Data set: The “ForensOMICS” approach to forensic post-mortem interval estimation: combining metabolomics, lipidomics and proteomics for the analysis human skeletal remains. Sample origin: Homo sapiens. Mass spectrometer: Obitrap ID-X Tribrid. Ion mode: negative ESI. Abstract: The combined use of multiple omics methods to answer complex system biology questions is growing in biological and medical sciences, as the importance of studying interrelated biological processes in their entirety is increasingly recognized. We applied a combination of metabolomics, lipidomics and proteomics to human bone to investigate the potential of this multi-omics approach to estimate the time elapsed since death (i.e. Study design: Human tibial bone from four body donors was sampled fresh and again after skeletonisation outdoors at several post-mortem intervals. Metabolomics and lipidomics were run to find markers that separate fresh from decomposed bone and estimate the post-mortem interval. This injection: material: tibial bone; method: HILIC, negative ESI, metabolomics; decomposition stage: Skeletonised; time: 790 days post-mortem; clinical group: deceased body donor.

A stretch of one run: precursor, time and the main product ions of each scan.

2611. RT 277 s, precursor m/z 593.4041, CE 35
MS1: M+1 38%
peak_mz	431.927	409.183	181.810	205.936	467.256	501.561	142.835	518.073
INTENSITY	999	921	910	896	895	847	842	810

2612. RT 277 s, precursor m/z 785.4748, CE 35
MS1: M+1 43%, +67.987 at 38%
peak_mz	299.257	649.503	634.342	508.215	562.832	514.156	188.033	179.782	89.030
INTENSITY	999	973	578	541	506	494	429	391	217

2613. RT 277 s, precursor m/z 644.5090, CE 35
peak_mz	598.375	508.330	246.219	91.944
INTENSITY	999	805	725	592

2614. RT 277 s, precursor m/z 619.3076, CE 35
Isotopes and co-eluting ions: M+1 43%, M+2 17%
peak_mz	158.975	100.933	115.920	247.122	306.932	314.281	350.405	234.869	218.165	87.978
INTENSITY	999	755	411	105	104	100	96	94	88	85

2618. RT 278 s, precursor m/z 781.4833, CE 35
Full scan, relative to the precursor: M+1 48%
peak_mz	781.484	227.201	744.861	756.925	460.936	174.115	119.142	124.867	128.987	91.940	89.918
INTENSITY	999	224	216	197	169	165	124	121	113	108	92

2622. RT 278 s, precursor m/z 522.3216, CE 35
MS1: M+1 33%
peak_mz	173.402	173.411	155.857	122.547	173.418	137.522	82.016
INTENSITY	999	670	248	243	242	226	212

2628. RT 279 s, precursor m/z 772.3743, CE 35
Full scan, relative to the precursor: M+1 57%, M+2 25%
peak_mz	462.283	100.933	158.974	594.378	726.477	435.469	115.920	416.286	536.531	247.749	211.007	330.998	232.136	266.782	209.140	202.204	180.993	122.912	118.045	114.096
INTENSITY	999	900	767	525	372	349	319	304	304	296	284	273	269	261	256	245	238	236	215	173

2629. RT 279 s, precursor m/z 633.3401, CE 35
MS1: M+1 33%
peak_mz	102.006	540.230	301.750	198.897	80.094	154.917	594.745	226.951	201.893
INTENSITY	999	837	792	787	771	761	756	754	721

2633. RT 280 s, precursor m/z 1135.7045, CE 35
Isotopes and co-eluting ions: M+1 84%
peak_mz	1135.703	615.351	417.855	482.507	740.906	381.391	650.346	514.985	322.052	227.904	277.847	335.168
INTENSITY	999	226	225	222	221	215	213	196	190	188	188	185

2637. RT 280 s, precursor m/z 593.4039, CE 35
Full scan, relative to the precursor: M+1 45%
peak_mz	552.266	121.083	220.267	344.746	125.057	375.120	94.111
INTENSITY	999	976	971	929	863	861	851

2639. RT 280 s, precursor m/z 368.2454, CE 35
peak_mz	324.091	296.097	224.076	156.998	162.164	199.045	77.979	202.932	297.369
INTENSITY	999	877	710	214	183	174	174	171	159

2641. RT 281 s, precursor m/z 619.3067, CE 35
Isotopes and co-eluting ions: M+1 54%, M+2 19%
peak_mz	158.975	100.933	115.920	278.914	182.225	326.010	196.138	191.178	271.008
INTENSITY	999	528	350	98	82	76	74	72	69
